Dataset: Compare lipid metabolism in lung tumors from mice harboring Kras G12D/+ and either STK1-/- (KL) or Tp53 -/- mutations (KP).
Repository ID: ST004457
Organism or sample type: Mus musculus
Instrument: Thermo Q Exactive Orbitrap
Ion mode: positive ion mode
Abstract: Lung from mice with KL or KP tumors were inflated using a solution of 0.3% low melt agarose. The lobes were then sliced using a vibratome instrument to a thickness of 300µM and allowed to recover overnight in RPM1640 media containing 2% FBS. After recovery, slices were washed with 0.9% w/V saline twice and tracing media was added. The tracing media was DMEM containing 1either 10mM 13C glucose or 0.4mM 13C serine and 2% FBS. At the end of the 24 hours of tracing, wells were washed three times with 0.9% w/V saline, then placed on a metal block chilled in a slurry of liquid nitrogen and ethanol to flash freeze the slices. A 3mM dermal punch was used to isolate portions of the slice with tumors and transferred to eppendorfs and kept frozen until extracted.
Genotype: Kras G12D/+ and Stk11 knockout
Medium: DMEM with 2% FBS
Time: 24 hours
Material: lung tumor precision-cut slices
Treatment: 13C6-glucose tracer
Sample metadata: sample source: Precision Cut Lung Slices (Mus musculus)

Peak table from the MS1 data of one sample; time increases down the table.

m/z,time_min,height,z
686.774,15.52,1.1e6,-
669.717,15.53,2.8e6,-
947.728,15.53,1.6e6,-
684.767,15.54,1.7e6,-
880.759,15.56,7.9e6,1
953.837,15.56,3.9e6,-
759.624,15.56,8.8e5,-
742.650,15.57,8.2e6,-
893.699,15.57,3.4e6,-
946.726,15.57,2.6e6,-
899.763,15.57,1.6e6,1
916.803,15.57,1.0e6,-
897.713,15.58,3.5e6,-
977.758,15.58,1.1e6,-
756.613,15.58,8.2e5,-
859.758,15.59,1.2e6,-
1735.472,15.59,1.3e6,-
903.782,15.60,1.2e6,-
743.653,15.61,5.0e6,-
602.513,15.61,2.2e6,-
882.742,15.62,4.7e6,-
879.731,15.62,4.6e6,-
555.517,15.62,1.8e6,1
678.676,15.62,1.6e6,1
1736.475,15.62,1.4e6,1
827.753,15.62,8.4e5,-
1730.518,15.63,2.3e6,1
1734.530,15.63,2.0e6,1
939.842,15.63,1.2e6,-
917.802,15.64,2.1e6,-
687.615,15.64,1.7e6,1
685.608,15.64,1.4e6,-
682.598,15.64,1.2e6,1
899.860,15.64,9.5e5,-
553.510,15.64,8.6e5,-
980.767,15.65,2.0e6,-
792.671,15.65,1.4e6,1
883.745,15.65,1.3e6,-
1740.488,15.65,8.2e5,-
554.513,15.66,4.8e6,-
902.780,15.66,2.0e6,-
1738.484,15.66,1.3e6,-
912.750,15.66,1.3e6,-
1018.740,15.66,1.2e6,1
665.663,15.66,1.2e6,-
1781.536,15.66,1.1e6,-
1733.465,15.66,9.8e5,-
1727.506,15.66,8.3e5,1
885.813,15.67,7.1e6,-
1000.815,15.67,3.4e6,-
905.792,15.67,3.0e6,1
1054.296,15.67,2.8e6,1
1732.524,15.67,1.8e6,1
646.649,15.67,1.6e6,1
855.745,15.67,1.4e6,-
981.769,15.67,1.2e6,1
600.507,15.67,8.7e5,-
896.710,15.68,5.0e6,-
929.836,15.68,2.7e6,1
894.703,15.68,2.2e6,1
918.806,15.68,1.1e6,1
1739.486,15.68,1.1e6,-
869.744,15.68,8.9e5,-
728.634,15.68,8.6e5,-
881.799,15.69,6.5e6,-
889.827,15.69,3.5e6,1
888.823,15.69,3.2e6,-
664.660,15.69,2.3e6,-
920.757,15.69,1.5e6,-
894.844,15.69,1.1e6,-
884.810,15.70,7.0e6,-
882.804,15.70,6.7e6,-
880.795,15.70,6.6e6,-
599.503,15.70,2.5e6,-
907.778,15.70,2.1e6,-
744.656,15.70,1.8e6,-
858.756,15.70,1.7e6,-
895.847,15.70,1.5e6,1
938.838,15.70,1.0e6,-
883.808,15.71,7.0e6,-
1709.527,15.71,1.2e6,-
1782.541,15.71,8.3e5,1
913.756,15.72,1.1e6,-
955.805,15.72,1.1e6,-
997.805,15.73,6.7e6,-
891.833,15.73,1.7e6,-
884.770,15.73,8.2e5,-
999.812,15.73,5.1e6,-
732.613,15.73,8.5e5,-
887.819,15.74,5.6e6,-
937.836,15.74,2.5e6,-
931.842,15.74,2.4e6,-
892.836,15.74,1.6e6,-
931.816,15.75,2.0e6,-
1780.533,15.75,1.0e6,-
1018.776,15.75,9.3e5,-
935.828,15.76,2.9e6,-
898.857,15.76,1.1e6,-
886.817,15.77,5.6e6,-
893.841,15.77,1.3e6,-
1014.781,15.77,1.3e6,1
824.743,15.77,1.1e6,-
927.741,15.79,7.9e6,1
928.829,15.79,3.8e6,-
933.822,15.79,2.5e6,1
943.715,15.79,1.5e6,-
1019.780,15.80,3.4e6,1
936.832,15.80,1.7e6,-
1452.999,15.80,1.1e6,-
880.760,15.80,8.5e5,-
787.649,15.80,8.1e5,-
932.756,15.80,2.2e6,-
963.810,15.81,1.5e6,-
932.819,15.81,1.4e6,-
1785.488,15.81,1.0e6,-
900.704,15.81,9.7e5,-
796.721,15.81,9.7e5,-
899.729,15.81,8.5e5,-
750.712,15.82,3.1e6,-
1016.769,15.82,2.3e6,1
932.846,15.82,1.4e6,1
820.730,15.83,2.5e6,-
944.718,15.83,8.7e5,-
1469.022,15.84,1.6e6,-
580.529,15.84,1.4e6,-
786.645,15.84,1.4e6,-
898.725,15.84,1.2e6,-
1451.994,15.85,1.2e6,-
961.804,15.85,1.1e6,-
715.637,15.85,8.3e5,-
931.753,15.86,6.5e6,-
1706.517,15.86,1.8e6,1
1003.854,15.86,1.3e6,-
784.666,15.86,1.3e6,1
1470.026,15.86,1.1e6,-
976.834,15.87,6.4e6,-
843.728,15.87,2.9e6,-
713.630,15.87,1.4e6,-
708.614,15.87,9.0e5,-
845.734,15.88,7.5e6,1
680.634,15.88,1.8e6,-
960.801,15.88,1.6e6,-
804.743,15.88,1.3e6,-
711.623,15.88,1.1e6,1
709.617,15.88,9.6e5,1
601.519,15.88,9.3e5,-
782.687,15.89,1.1e6,1
964.813,15.90,1.2e6,-
824.655,15.91,2.4e6,1
1018.740,15.91,9.1e5,-
916.709,15.91,8.3e5,-
751.716,15.92,1.8e6,-
939.774,15.92,9.8e5,1
805.747,15.92,8.9e5,-
856.767,15.93,9.4e5,-
889.795,15.93,7.9e6,1
837.810,15.93,2.2e6,-
888.792,15.93,1.8e6,-
858.771,15.93,9.4e5,-
882.792,15.94,2.2e6,-
863.783,15.95,9.6e5,-
886.785,15.96,7.7e6,-
894.754,15.96,5.6e6,-
836.808,15.96,3.6e6,-
870.702,15.96,2.2e6,-
681.637,15.96,1.0e6,-
862.785,15.97,1.0e6,-
866.830,15.99,5.4e6,-
1002.851,15.99,1.8e6,-
887.789,16.00,4.9e6,-
858.741,16.00,3.6e6,-
874.857,16.00,2.9e6,-
979.832,16.00,2.1e6,-
891.800,16.00,1.9e6,1
1692.489,16.00,1.1e6,1
913.757,16.00,9.3e5,-
865.764,16.00,8.8e5,-
932.772,16.00,8.5e5,-
1683.521,16.00,5.5e6,-
871.847,16.00,5.4e6,-
1685.527,16.00,4.5e6,1
1680.510,16.00,2.2e6,1
865.796,16.00,1.5e6,1
839.816,16.00,1.5e6,1
576.507,16.01,2.6e6,-
1689.479,16.01,1.3e6,1
871.705,16.01,1.1e6,-
869.839,16.02,4.5e6,1
551.503,16.02,3.5e6,-
876.863,16.02,1.9e6,-
948.772,16.02,8.6e5,-
864.763,16.02,8.5e5,-
866.768,16.02,8.1e5,-
1687.473,16.03,2.6e6,-
1679.507,16.03,1.6e6,-
903.820,16.04,7.9e6,-
877.866,16.04,2.2e6,-
859.745,16.04,1.2e6,-
1685.465,16.04,9.5e5,1
575.503,16.05,6.8e6,-
